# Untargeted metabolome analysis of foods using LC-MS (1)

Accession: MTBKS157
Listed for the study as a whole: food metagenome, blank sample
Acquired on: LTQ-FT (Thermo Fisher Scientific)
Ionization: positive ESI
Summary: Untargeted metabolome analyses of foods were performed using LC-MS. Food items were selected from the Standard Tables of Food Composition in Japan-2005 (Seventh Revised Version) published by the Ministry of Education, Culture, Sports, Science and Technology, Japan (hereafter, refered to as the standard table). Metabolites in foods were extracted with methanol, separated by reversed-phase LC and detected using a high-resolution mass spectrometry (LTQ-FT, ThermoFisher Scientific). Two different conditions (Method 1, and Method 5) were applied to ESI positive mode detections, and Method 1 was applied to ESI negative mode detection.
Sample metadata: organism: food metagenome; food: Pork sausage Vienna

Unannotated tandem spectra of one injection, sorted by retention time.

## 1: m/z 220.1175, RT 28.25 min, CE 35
#Ion m/z	I(rel) %
89.922	14
183.992	31
202.020	100

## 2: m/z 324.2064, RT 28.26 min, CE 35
#Ion m/z	I(rel) %
211.976	6
268.136	100

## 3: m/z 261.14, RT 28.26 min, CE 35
#Ion m/z	I(rel) %
243.146	100

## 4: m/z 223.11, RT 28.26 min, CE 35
#Ion m/z	I(rel) %
120.023	100

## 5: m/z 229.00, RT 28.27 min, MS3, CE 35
#Ion m/z	I(rel) %
183.040	19
187.035	28
201.133	31
210.873	100
212.129	60

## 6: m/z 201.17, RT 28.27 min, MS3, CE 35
#Ion m/z	I(rel) %
85.932	21
133.039	7
137.977	9
141.044	27
156.057	13
183.052	100
184.076	17

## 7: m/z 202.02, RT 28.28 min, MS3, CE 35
#Ion m/z	I(rel) %
115.940	14
123.982	5
141.921	13
166.042	6
174.036	13
184.035	100

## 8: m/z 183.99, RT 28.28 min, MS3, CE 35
#Ion m/z	I(rel) %
84.594	4
123.850	10
141.900	100
156.397	8
166.076	26

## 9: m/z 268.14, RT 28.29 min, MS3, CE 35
#Ion m/z	I(rel) %
212.056	100
252.171	7

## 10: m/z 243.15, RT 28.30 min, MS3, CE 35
#Ion m/z	I(rel) %
132.021	10
197.127	100
225.046	64

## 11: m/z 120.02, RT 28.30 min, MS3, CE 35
#Ion m/z	I(rel) %
92.874	100

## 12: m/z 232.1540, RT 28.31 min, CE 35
#Ion m/z	I(rel) %
84.891	32
173.028	100

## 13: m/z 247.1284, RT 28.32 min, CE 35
#Ion m/z	I(rel) %
132.035	4
182.917	7
201.061	44
210.945	29
212.059	9
229.000	100

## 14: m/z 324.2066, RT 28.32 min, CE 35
#Ion m/z	I(rel) %
268.118	100

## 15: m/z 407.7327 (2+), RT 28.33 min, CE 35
#Ion m/z	I(rel) %
213.149	25
214.083	6
254.246	59
301.765	9
310.304	41
311.339	8
350.412	100
398.711	12
505.324	25
561.471	85
562.535	13
602.472	45
603.416	17

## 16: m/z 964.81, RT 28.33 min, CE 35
#Ion m/z	I(rel) %
466.863	100
551.373	93
946.429	97

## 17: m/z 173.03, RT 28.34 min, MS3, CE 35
#Ion m/z	I(rel) %
84.877	100
154.829	8

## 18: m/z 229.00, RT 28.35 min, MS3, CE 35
#Ion m/z	I(rel) %
182.954	18
187.177	19
201.096	25
210.861	100
212.082	47

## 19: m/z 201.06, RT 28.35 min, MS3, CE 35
#Ion m/z	I(rel) %
85.922	25
133.012	9
137.997	6
140.960	43
156.098	13
183.004	100
184.045	28

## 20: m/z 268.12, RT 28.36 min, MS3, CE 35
#Ion m/z	I(rel) %
212.153	100
252.211	6

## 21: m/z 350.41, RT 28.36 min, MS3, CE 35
#Ion m/z	I(rel) %
155.048	6
155.977	5
212.129	8
223.535	4
232.124	4
253.180	49
254.069	7
301.848	100
319.850	20
329.453	11
333.500	4
336.433	67

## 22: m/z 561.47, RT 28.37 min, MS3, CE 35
#Ion m/z	I(rel) %
224.089	10
252.137	11
310.314	64
349.107	24
367.359	32
446.355	25
464.346	100
474.392	32

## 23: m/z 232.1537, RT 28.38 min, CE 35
#Ion m/z	I(rel) %
84.942	31
172.955	100

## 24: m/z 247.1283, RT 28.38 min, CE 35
#Ion m/z	I(rel) %
132.036	5
183.070	7
201.121	38
210.937	26
212.100	9
228.987	100
230.056	5

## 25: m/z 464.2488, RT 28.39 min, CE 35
#Ion m/z	I(rel) %
310.268	100
349.303	6

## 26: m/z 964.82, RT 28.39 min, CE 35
#Ion m/z	I(rel) %
545.364	25
801.881	15
892.148	100

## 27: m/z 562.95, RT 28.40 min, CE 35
#Ion m/z	I(rel) %
231.050	31
318.887	31
343.087	22
348.758	13
360.301	14
416.302	18
460.557	28
492.952	41
496.590	14
499.564	40
505.425	40
523.385	20
530.164	28
544.477	100
545.300	29
546.441	32
547.732	32
553.578	60

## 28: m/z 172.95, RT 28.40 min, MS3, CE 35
#Ion m/z	I(rel) %
84.944	100
154.761	11

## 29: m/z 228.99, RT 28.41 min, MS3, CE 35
#Ion m/z	I(rel) %
182.970	59
187.069	24
201.195	36
210.974	100
212.000	75

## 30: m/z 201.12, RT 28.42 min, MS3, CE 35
#Ion m/z	I(rel) %
85.893	13
137.955	11
141.054	30
155.903	19
183.109	100
183.803	6
184.417	5

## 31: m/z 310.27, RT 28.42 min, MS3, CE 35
#Ion m/z	I(rel) %
97.983	5
125.960	14
152.236	5
194.961	55
213.054	100

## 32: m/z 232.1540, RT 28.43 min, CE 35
#Ion m/z	I(rel) %
84.934	30
172.967	100

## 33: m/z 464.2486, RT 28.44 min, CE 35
#Ion m/z	I(rel) %
310.256	100
349.285	17
446.181	6

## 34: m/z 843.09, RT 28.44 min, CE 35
#Ion m/z	I(rel) %
394.272	73
409.720	59
441.118	53
505.525	100
789.205	85
824.721	73

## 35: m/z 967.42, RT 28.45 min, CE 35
#Ion m/z	I(rel) %
641.284	12
815.192	52
841.408	7
862.333	100
923.488	45
928.420	9
949.141	32
949.988	47

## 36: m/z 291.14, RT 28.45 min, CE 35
#Ion m/z	I(rel) %
94.896	7
124.014	40
170.059	22
206.029	22
212.114	5
229.053	9
245.218	100
247.163	42
273.112	76
276.210	24

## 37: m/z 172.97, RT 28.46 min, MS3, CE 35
#Ion m/z	I(rel) %
84.960	100
154.252	6
154.999	4

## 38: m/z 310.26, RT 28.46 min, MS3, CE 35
#Ion m/z	I(rel) %
116.005	35
126.086	14
194.972	55
213.118	100
302.921	36

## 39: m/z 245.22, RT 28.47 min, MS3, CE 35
#Ion m/z	I(rel) %
149.170	5
174.179	47
186.162	4
201.207	5
209.863	8
227.145	100
228.122	69

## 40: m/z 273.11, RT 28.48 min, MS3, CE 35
#Ion m/z	I(rel) %
206.056	8
229.100	17
245.246	100

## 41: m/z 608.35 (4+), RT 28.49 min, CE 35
#Ion m/z	I(rel) %
413.135	14
431.263	17
571.990	9
594.902	10
667.396	100
724.797	19
768.221	9
1762.759	10
1779.122	38
1930.126	26
1964.582	12
1966.949	20
1977.276	18
1979.548	23
1983.372	18
1989.795	21
1992.250	20
1993.325	49

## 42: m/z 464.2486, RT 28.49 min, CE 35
#Ion m/z	I(rel) %
310.230	100
349.277	7

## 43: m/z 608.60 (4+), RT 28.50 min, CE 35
#Ion m/z	I(rel) %
413.196	9
431.086	10
599.318	6
667.449	100
690.914	6
724.966	4
1923.120	17
1934.527	5
1974.087	7
1979.526	10

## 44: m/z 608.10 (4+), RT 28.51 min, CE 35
#Ion m/z	I(rel) %
413.086	10
431.181	6
578.238	5
595.162	5
599.153	6
661.288	5
667.276	97
690.887	6
724.659	7
1884.807	8
1941.119	9
1954.451	17
1967.094	20
1980.673	8
1984.032	100
1985.881	5
1987.088	7
1989.488	7

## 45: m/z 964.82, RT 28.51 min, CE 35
#Ion m/z	I(rel) %
270.241	7
784.645	12
791.680	9
905.003	100

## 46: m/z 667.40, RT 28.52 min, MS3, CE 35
#Ion m/z	I(rel) %
196.725	38
268.196	7
346.182	15
596.539	100
601.912	52
614.450	6

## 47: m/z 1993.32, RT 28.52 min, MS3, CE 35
#Ion m/z	I(rel) %
1935.506	6
1940.190	4
1967.048	7
1969.529	10
1977.914	10
1979.481	8
1984.640	100
1990.108	9

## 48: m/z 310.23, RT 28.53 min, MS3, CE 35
#Ion m/z	I(rel) %
104.725	5
115.961	5
125.800	27
166.924	14
195.110	100
213.160	93

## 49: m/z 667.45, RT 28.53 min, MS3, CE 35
#Ion m/z	I(rel) %
196.926	18
198.148	8
256.721	7
268.088	12
269.206	6
426.286	10
507.550	27
578.098	23
578.793	26
589.846	19
596.495	34
601.821	51
602.422	100
635.206	22

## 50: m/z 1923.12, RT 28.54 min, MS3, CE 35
#Ion m/z	I(rel) %
1457.443	7
1513.687	14
1736.666	46
1746.131	59
1851.206	10
1854.742	7
1857.674	8
1863.796	9
1867.667	20
1871.678	10
1892.213	100
1893.320	10
1896.426	69
1903.152	23
1908.938	40
1915.982	12
1917.682	37
1919.776	26

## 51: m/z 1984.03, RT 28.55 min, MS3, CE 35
#Ion m/z	I(rel) %
1874.010	4
1931.892	31
1943.972	48
1960.389	5
1973.302	6
1979.842	11
1982.469	100

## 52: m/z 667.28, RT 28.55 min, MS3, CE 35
#Ion m/z	I(rel) %
197.050	13
268.186	24
268.980	5
311.227	14
451.498	5
507.461	24
508.424	8
559.316	25
572.370	9
578.102	8
592.513	11
595.722	27
601.855	100
610.271	12
624.762	30
634.474	12
652.491	5
655.476	8

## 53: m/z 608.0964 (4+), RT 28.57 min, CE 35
#Ion m/z	I(rel) %
413.204	14
431.111	10
576.176	5
599.264	7
667.401	100
690.730	4
724.548	8
1906.656	25
1941.160	15
1955.576	38

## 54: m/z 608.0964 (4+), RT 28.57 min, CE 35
#Ion m/z	I(rel) %
413.174	16
431.070	8
578.182	6
595.012	7
599.505	9
667.463	100
668.584	5
724.977	6
747.176	13
1868.551	24
1908.734	5
1954.117	12
1976.832	14
1981.933	5
1986.313	43

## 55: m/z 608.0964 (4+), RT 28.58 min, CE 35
#Ion m/z	I(rel) %
413.165	9
424.643	5
431.090	14
571.264	4
578.166	7
594.783	5
599.108	10
667.225	100
690.883	8
724.569	12
747.130	8
866.707	5
1922.115	17
1927.428	16
1953.601	75
1973.329	13
1978.526	12
1981.755	8

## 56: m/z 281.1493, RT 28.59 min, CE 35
#Ion m/z	I(rel) %
136.003	12
182.020	100
235.200	11
263.002	8
264.067	13

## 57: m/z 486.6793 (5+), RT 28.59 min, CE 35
#Ion m/z	I(rel) %
434.052	95
460.860	16
498.574	16
500.909	34
518.534	19
578.470	39
680.313	13
1932.076	15
1940.706	14
1949.772	40
1952.114	24
1954.371	42
1964.997	16
1980.427	26
1985.099	65
1991.389	39
1994.926	100
1995.785	30

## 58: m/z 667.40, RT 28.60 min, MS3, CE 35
#Ion m/z	I(rel) %
196.888	4
268.255	16
311.430	15
337.389	9
507.288	30
550.852	16
578.568	35
595.928	66
599.561	6
601.940	100
602.607	29
638.996	42

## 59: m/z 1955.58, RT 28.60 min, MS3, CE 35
#Ion m/z	I(rel) %
1779.310	7
1825.719	18
1846.009	7
1861.483	11
1896.826	12
1898.816	4
1912.539	5
1925.504	5
1942.765	18
1945.919	100

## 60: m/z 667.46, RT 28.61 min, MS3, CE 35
#Ion m/z	I(rel) %
268.312	16
283.074	20
419.394	14
480.249	11
507.481	31
514.596	13
555.544	7
572.298	78
578.140	86
578.785	100
594.763	25
595.786	7
601.875	87
618.936	22
639.211	20
647.458	7
652.899	53
654.093	55
